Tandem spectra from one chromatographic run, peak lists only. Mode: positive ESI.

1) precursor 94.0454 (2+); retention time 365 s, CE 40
62.0243|45;62.5250|7;63.0230|5;71.0295|100;71.5302|17
72.0282|14;82.0142|6;100.0245|7

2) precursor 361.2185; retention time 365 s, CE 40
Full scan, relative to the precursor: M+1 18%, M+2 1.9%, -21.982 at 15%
70.0659|1;256.2624|1;300.2888|2;361.2184|100

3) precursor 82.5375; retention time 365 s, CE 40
55.0548|100;62.0243|28;71.0295|68;72.0282|9

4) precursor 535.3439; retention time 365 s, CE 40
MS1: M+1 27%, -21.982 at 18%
86.0955|1;119.0841|2;184.0737|2;299.0586|1;303.0532|3
449.0994|1;535.3443|100

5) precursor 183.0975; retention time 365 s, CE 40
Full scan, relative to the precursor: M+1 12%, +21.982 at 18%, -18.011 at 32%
56.9428|26;58.9983|21;72.9375|18;82.0140|27;97.9691|23
99.0297|14;100.0245|33;101.9771|14;105.0336|100;113.9638|99
117.0397|28;119.9880|32;140.0552|13;141.9584|27

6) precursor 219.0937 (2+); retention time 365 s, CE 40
76.9640|12;91.0544|18;101.0085|15;107.0856|100;133.0470|15
135.0801|100;152.0573|36;161.0626|27;193.0704|45;211.0802|16
217.0709|13;219.0956|33;235.0814|34;247.0806|12

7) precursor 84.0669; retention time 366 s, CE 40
53.0028|88;55.0548|35;56.0500|68;56.0582|54;63.0232|55
72.0202|29;72.0285|100

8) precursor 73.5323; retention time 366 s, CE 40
55.0550|49;56.0500|65;62.0243|40;71.0296|100;71.5299|21
72.0279|19

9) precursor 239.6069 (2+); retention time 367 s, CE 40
91.0540|10;102.1279|35;107.0856|72;113.0087|10;131.0188|9
135.0802|100;152.0574|28;152.5579|9;161.0622|29;193.0707|30
211.0819|13;217.0690|9;235.0814|26;247.0799|13

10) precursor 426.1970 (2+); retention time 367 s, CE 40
71.0858|19;85.0286|13;119.0858|40;121.1012|17;135.0803|18
136.0357|18;139.1113|24;158.0498|55;158.5513|21;185.1159|21
203.1273|100;225.0861|60;225.5863|23;292.1234|25

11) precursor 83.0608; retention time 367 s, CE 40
53.0028|7;55.0547|100;56.0579|5;62.0243|15;71.0295|28
72.0283|5

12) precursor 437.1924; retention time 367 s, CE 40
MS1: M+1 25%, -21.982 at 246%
303.1195|2;437.1924|100

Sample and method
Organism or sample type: Homo sapiens
Instrument: Thermo Orbitrap Exploris 120
Material: whole blood
Method: positive ion mode, C18
Run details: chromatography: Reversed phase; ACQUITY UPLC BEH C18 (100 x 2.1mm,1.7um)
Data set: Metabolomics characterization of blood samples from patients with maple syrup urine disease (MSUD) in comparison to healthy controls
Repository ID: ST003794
